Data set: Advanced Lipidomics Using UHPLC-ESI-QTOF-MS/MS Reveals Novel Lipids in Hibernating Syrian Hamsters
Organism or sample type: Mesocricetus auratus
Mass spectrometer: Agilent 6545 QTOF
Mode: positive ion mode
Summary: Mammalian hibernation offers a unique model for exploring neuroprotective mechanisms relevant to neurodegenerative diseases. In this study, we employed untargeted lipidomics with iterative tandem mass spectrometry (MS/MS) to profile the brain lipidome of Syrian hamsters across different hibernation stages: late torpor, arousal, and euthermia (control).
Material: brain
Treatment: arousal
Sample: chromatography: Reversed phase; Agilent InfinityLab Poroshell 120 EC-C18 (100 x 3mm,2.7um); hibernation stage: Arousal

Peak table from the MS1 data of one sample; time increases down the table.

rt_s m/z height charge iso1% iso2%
800 823.680 6.5e2 - - -
800 705.015 6.4e2 - - -
800 639.003 5.7e2 - - -
800 453.165 5.2e2 - - -
800 454.375 5.1e2 - - -
801 766.775 2.3e3 1 46 -
801 810.801 1.6e3 1 55 -
801 775.621 9.6e2 - - -
801 708.709 9.0e2 - - -
801 522.952 4.9e2 - - -
802 754.691 2.4e3 1 58 -
802 1005.951 1.1e3 1 66 -
802 965.813 1.0e3 - - -
802 862.832 9.6e2 - - -
802 749.641 9.2e2 - - -
802 760.651 7.2e2 - - -
802 971.730 7.0e2 - - -
802 1006.820 6.7e2 - - -
802 521.335 5.2e2 - - -
803 739.692 1.1e3 - - -
803 1032.836 7.5e2 - - -
804 904.890 1.9e3 1 65 -
804 785.663 8.5e2 - - -
804 801.636 7.2e2 - - -
804 538.947 6.3e2 - - -
804 556.996 5.8e2 - - -
804 122.096 5.8e2 - - -
804 108.081 5.5e2 - - -
804 667.646 5.3e2 - - -
804 696.437 5.1e2 - - -
804 949.879 4.7e2 - - -
805 363.311 9.5e2 - - -
805 880.799 8.9e2 - - -
805 392.990 6.7e2 - - -
805 355.033 5.5e2 - - -
805 177.013 5.3e2 - - -
805 467.182 5.3e2 - - -
805 494.565 4.9e2 - - -
806 780.707 1.9e3 - - -
806 707.702 1.7e3 - - -
806 885.762 1.6e3 1 49 -
806 379.281 5.6e2 - - -
806 904.728 5.4e2 - - -
806 361.365 5.2e2 - - -
806 624.618 4.6e2 - - -
807 806.723 2.1e3 - - -
807 827.653 1.1e3 - - -
807 993.835 1.1e3 - - -
807 966.817 8.3e2 - - -
807 950.802 7.9e2 - - -
807 345.232 6.8e2 - - -
807 955.757 6.7e2 - - -
807 192.138 5.7e2 - - -
807 469.317 5.2e2 - - -
808 811.679 1.1e3 1 59 -
808 215.983 7.8e2 - - -
809 741.654 2.4e3 1 52 -
809 226.991 1.0e3 - - -
810 1687.470 1.6e3 1 154 -
810 1649.443 9.8e2 - - -
810 700.623 7.6e2 - - -
810 1088.901 6.0e2 - - -
810 920.702 5.2e2 - - -
810 270.999 5.2e2 - - -
811 873.765 2.4e3 1 68 -
811 709.682 9.5e2 - - -
811 185.168 9.3e2 - - -
811 393.007 8.4e2 - - -
811 837.694 6.1e2 - - -
811 399.235 4.6e2 - - -
812 253.002 5.7e2 - - -
812 864.844 4.9e2 - - -
812 453.165 4.8e2 - - -
813 102.092 8.7e2 - - -
813 443.344 8.5e2 - - -
813 240.153 5.8e2 - - -
813 361.223 5.7e2 - - -
813 908.864 5.0e2 - - -
813 306.305 4.9e2 - - -
813 776.572 4.9e2 - - -
814 773.661 2.4e3 1 51 -
814 780.791 1.3e3 1 54 -
814 832.738 9.5e2 - - -
814 242.974 8.4e2 - - -
814 534.996 6.9e2 - - -
814 374.327 6.9e2 - - -
814 138.091 6.2e2 - - -
814 824.816 6.0e2 - - -
814 229.002 5.8e2 - - -
814 710.686 5.1e2 - - -
814 270.315 4.8e2 - - -
814 286.962 4.6e2 - - -
815 789.636 2.0e3 1 61 -
815 792.791 9.5e2 1 57 -
815 320.294 5.3e2 - - -
815 148.097 5.2e2 - - -
815 356.332 5.0e2 - - -
816 262.981 7.0e2 - - -
816 162.112 6.0e2 - - -
816 136.112 5.3e2 - - -
816 454.374 4.8e2 - - -
817 799.678 1.6e3 1 69 -
817 815.652 1.5e3 1 61 -
817 400.345 1.1e3 - - -
817 498.401 6.9e2 - - -
817 224.212 5.9e2 - - -
818 721.717 2.1e3 1 55 -
818 150.127 5.8e2 - - -
818 192.138 5.7e2 - - -
819 825.694 1.8e3 1 57 -
819 903.736 1.2e3 1 77 -
819 429.377 1.1e3 - - -
819 963.813 8.5e2 - - -
819 221.117 6.8e2 - - -
819 864.778 6.5e2 - - -
819 538.949 6.0e2 - - -
819 877.725 5.6e2 - - -
819 787.017 5.1e2 - - -
819 383.028 5.0e2 - - -
819 349.019 4.9e2 - - -
819 760.579 4.6e2 - - -
820 905.875 3.0e3 1 54 26
820 913.796 2.9e3 1 69 25
820 898.776 1.9e3 1 81 51
820 841.668 1.7e3 1 65 -
820 953.812 1.6e3 1 71 -
820 937.798 1.2e3 - - -
820 919.710 1.1e3 1 65 -
820 872.769 9.0e2 - - -
820 283.011 8.6e2 - - -
820 689.522 6.0e2 - - -
820 586.462 5.6e2 - - -
821 333.334 1.5e3 - - -
821 851.709 8.3e2 1 75 -
821 659.513 8.1e2 - - -
821 847.823 7.4e2 - - -
821 270.968 5.6e2 - - -
821 416.372 5.1e2 - - -
821 361.365 4.9e2 - - -
822 846.754 1.5e3 - - -
822 878.860 5.4e2 - - -
823 199.187 8.7e2 - - -
823 251.185 8.1e2 - - -
823 355.033 6.8e2 - - -
823 356.332 6.2e2 - - -
823 343.131 5.9e2 - - -
823 977.886 5.7e2 - - -
823 737.540 5.3e2 - - -
823 898.972 4.6e2 - - -
824 594.982 7.8e2 - - -
824 867.683 7.3e2 - - -
824 496.983 7.1e2 - - -
824 878.825 6.9e2 - - -
824 879.815 6.6e2 - - -
824 558.439 6.1e2 - - -
824 122.096 6.0e2 - - -
824 381.339 5.3e2 - - -
824 341.397 5.1e2 - - -
825 963.869 8.6e2 - - -
825 639.002 6.6e2 - - -
825 604.978 5.0e2 - - -
825 549.972 4.8e2 - - -
825 298.961 4.6e2 - - -
826 723.698 1.6e3 1 50 -
826 890.865 1.3e3 1 69 -
826 333.299 6.7e2 - - -
826 123.092 5.5e2 - - -
826 361.222 4.8e2 - - -
826 454.373 4.7e2 - - -
827 787.677 2.7e3 1 49 -
827 794.806 1.7e3 1 55 -
827 371.163 1.6e3 - - -
827 168.149 5.3e2 - - -
827 550.989 5.2e2 - - -
827 440.358 5.0e2 - - -
827 179.035 5.0e2 - - -
827 137.107 4.8e2 - - -
828 803.651 2.1e3 1 59 -
828 393.298 7.2e2 - - -
828 838.832 7.1e2 - - -
828 673.026 6.3e2 - - -
828 621.520 6.0e2 - - -
829 808.738 3.0e3 - - -
829 767.723 1.6e3 1 71 -
829 285.030 1.2e3 - - -
829 477.310 7.4e2 - - -
829 1113.952 7.4e2 1 89 -
829 726.696 6.2e2 - - -
829 790.587 5.8e2 - - -
830 300.202 1.8e3 - - -
830 813.693 1.4e3 1 55 -
830 932.920 1.1e3 1 78 -
830 839.710 1.1e3 1 61 -
830 409.003 7.0e2 - - -
830 101.060 6.1e2 - - -
830 538.948 4.9e2 - - -
831 829.667 1.2e3 1 57 -
831 908.831 1.0e3 - - -
831 229.002 5.3e2 - - -
831 585.445 5.1e2 - - -
832 834.754 2.2e3 - - -
832 239.022 1.3e3 - - -
832 358.367 6.0e2 - - -
832 797.015 4.7e2 - - -
832 225.136 4.6e2 - - -
833 855.683 1.1e3 1 57 -
833 735.733 9.5e2 - - -
833 737.714 8.3e2 1 68 -
833 652.411 7.5e2 - - -
833 931.757 7.1e2 - - -
833 122.096 6.9e2 - - -
833 108.081 5.6e2 - - -
833 522.953 5.2e2 - - -
833 993.843 5.1e2 - - -
833 453.165 5.0e2 - - -
833 436.384 5.0e2 - - -
834 989.806 3.6e3 1 62 30
834 901.798 2.6e3 1 62 -
834 226.988 1.3e3 - - -
834 926.801 1.0e3 1 91 -
834 860.768 7.0e2 - - -
834 279.159 5.9e2 - - -
834 1019.968 5.5e2 1 78 -
834 947.731 5.1e2 - - -
834 850.984 4.9e2 - - -
834 865.725 4.7e2 - - -
835 608.385 1.1e3 - - -
835 892.877 7.9e2 1 65 -
835 964.874 6.7e2 - - -
835 484.409 5.9e2 - - -
835 151.122 5.7e2 - - -
835 251.185 5.4e2 - - -
835 485.440 5.3e2 - - -
835 430.293 5.1e2 - - -
836 157.140 1.4e3 - - -
836 128.125 1.3e3 - - -
836 169.133 9.1e2 - - -
836 928.814 6.0e2 - - -
836 286.962 4.6e2 - - -
837 936.901 6.1e2 1 77 -
837 439.146 5.3e2 - - -
838 372.347 5.3e2 - - -
838 446.295 4.7e2 - - -
838 667.644 4.6e2 - - -
839 168.149 5.9e2 - - -
839 991.900 5.5e2 - - -
839 444.309 5.3e2 - - -
839 553.529 4.8e2 - - -
840 457.288 5.7e2 - - -
840 214.982 5.5e2 - - -
840 689.522 5.2e2 - - -
840 136.112 5.2e2 - - -
840 880.822 4.8e2 - - -
841 808.822 1.1e3 - - -
841 138.091 5.9e2 - - -
842 381.341 7.6e2 - - -
842 525.016 6.7e2 - - -
842 436.384 5.7e2 - - -
842 521.336 5.0e2 - - -
842 361.365 4.9e2 - - -
843 185.013 3.0e3 - - -
843 578.987 1.3e3 - - -
843 392.990 8.9e2 - - -
843 896.719 7.4e2 - - -
843 365.105 6.3e2 - - -
843 736.996 5.1e2 - - -
843 977.886 4.5e2 - - -
844 900.801 3.0e3 - - -
844 874.785 2.0e3 - - -
844 921.730 1.7e3 1 78 -
844 905.757 1.7e3 1 61 -
844 879.741 1.1e3 1 77 -
844 981.846 7.6e2 - - -
844 355.033 6.9e2 - - -
844 108.081 5.4e2 - - -
844 270.998 4.8e2 - - -
845 843.683 1.6e3 1 61 33
845 484.411 4.9e2 - - -
845 978.888 4.5e2 - - -
846 848.769 3.2e3 - - -
846 827.709 1.9e3 1 66 29
846 853.725 1.7e3 1 51 -
846 820.820 6.6e2 - - -
846 454.374 5.9e2 - - -
846 101.060 4.6e2 - - -
847 869.699 1.5e3 1 65 -
847 895.715 9.2e2 - - -
847 117.147 8.3e2 - - -
847 229.003 6.9e2 - - -
847 162.112 6.8e2 - - -
847 177.013 6.3e2 - - -
847 776.572 5.4e2 - - -
847 703.537 5.2e2 - - -
847 637.624 4.7e2 - - -
848 749.749 1.2e3 1 64 -
848 337.179 7.2e2 - - -
848 875.855 5.4e2 - - -
848 965.844 5.2e2 - - -
849 933.907 1.8e3 1 70 -
849 184.133 6.2e2 - - -
849 144.102 6.0e2 - - -
849 440.358 5.9e2 - - -
849 752.733 5.1e2 - - -
849 982.850 5.0e2 - - -
849 343.131 4.8e2 - - -
850 617.005 5.1e2 - - -
851 227.001 9.6e2 - - -
851 950.916 8.3e2 - - -
852 159.000 1.3e3 - - -
852 534.996 7.8e2 - - -
852 358.368 5.6e2 - - -
853 403.361 2.2e3 - - -
853 686.982 1.1e3 - - -
853 485.442 6.0e2 - - -
853 715.009 4.8e2 - - -
853 148.097 4.8e2 - - -
854 295.011 2.4e3 - - -
854 906.859 1.2e3 1 86 -
854 466.369 6.1e2 - - -
855 607.018 1.0e3 - - -
855 240.153 8.0e2 - - -
855 381.340 5.5e2 - - -
855 918.894 5.0e2 - - -
855 810.970 4.9e2 - - -
855 922.864 4.7e2 - - -
856 128.126 1.2e3 - - -
856 822.837 1.2e3 1 64 -
856 132.139 7.3e2 - - -
856 571.430 6.4e2 - - -
856 321.226 5.8e2 - - -
856 123.092 4.9e2 - - -
856 696.437 4.7e2 - - -
857 904.815 2.3e3 - - -
857 129.109 8.9e2 - - -
857 101.060 6.9e2 - - -
857 526.292 6.6e2 - - -
857 361.223 5.3e2 - - -
857 172.133 4.8e2 - - -
857 680.479 4.7e2 - - -
858 831.683 3.3e3 1 48 21
858 815.709 2.9e3 1 59 23
858 857.699 8.3e2 1 67 -
858 286.961 7.1e2 - - -
858 898.971 5.0e2 - - -
859 836.769 2.0e3 - - -
859 751.729 1.0e3 1 69 -
859 705.015 6.7e2 - - -
859 187.032 6.2e2 - - -
859 379.281 5.7e2 - - -
859 168.147 5.4e2 - - -
859 829.003 4.9e2 - - -
860 862.785 1.2e3 - - -
860 399.356 9.2e2 - - -
860 883.717 6.1e2 - - -
860 333.299 6.0e2 - - -
860 165.138 4.7e2 - - -
861 841.725 1.1e3 1 52 -
861 184.980 9.0e2 - - -
861 867.741 6.7e2 1 75 -
862 903.812 3.6e3 - - -
862 995.859 2.3e3 1 70 27
862 795.752 8.7e2 - - -
862 711.548 6.5e2 - - -
862 955.839 5.6e2 - - -
862 954.834 5.5e2 - - -
862 528.437 5.3e2 - - -
862 490.990 5.0e2 - - -
862 624.620 4.7e2 - - -
863 929.827 1.4e3 1 55 -
863 936.861 6.2e2 - - -
863 550.989 5.5e2 - - -
863 150.127 5.3e2 - - -
863 702.969 4.7e2 - - -
863 179.118 4.6e2 - - -
864 344.228 2.9e3 - - -
864 784.981 1.1e3 - - -
864 138.091 6.5e2 - - -
864 522.953 5.8e2 - - -
864 214.012 5.0e2 - - -
864 214.982 5.0e2 - - -
865 449.035 6.2e2 - - -
865 168.151 5.2e2 - - -
865 726.997 4.9e2 - - -
865 538.948 4.7e2 - - -
866 964.936 7.8e2 1 68 -
866 765.745 6.8e2 - - -
866 763.764 6.3e2 - - -
866 484.385 5.8e2 - - -
866 506.958 4.9e2 - - -
867 920.909 8.9e2 1 80 -
867 181.170 6.6e2 - - -
867 383.028 6.2e2 - - -
867 246.952 5.2e2 - - -
867 715.011 5.2e2 - - -
867 810.973 5.1e2 - - -
868 344.298 4.7e2 - - -
869 256.977 1.0e3 - - -
869 440.358 6.6e2 - - -
869 251.185 5.3e2 - - -
869 166.122 5.3e2 - - -
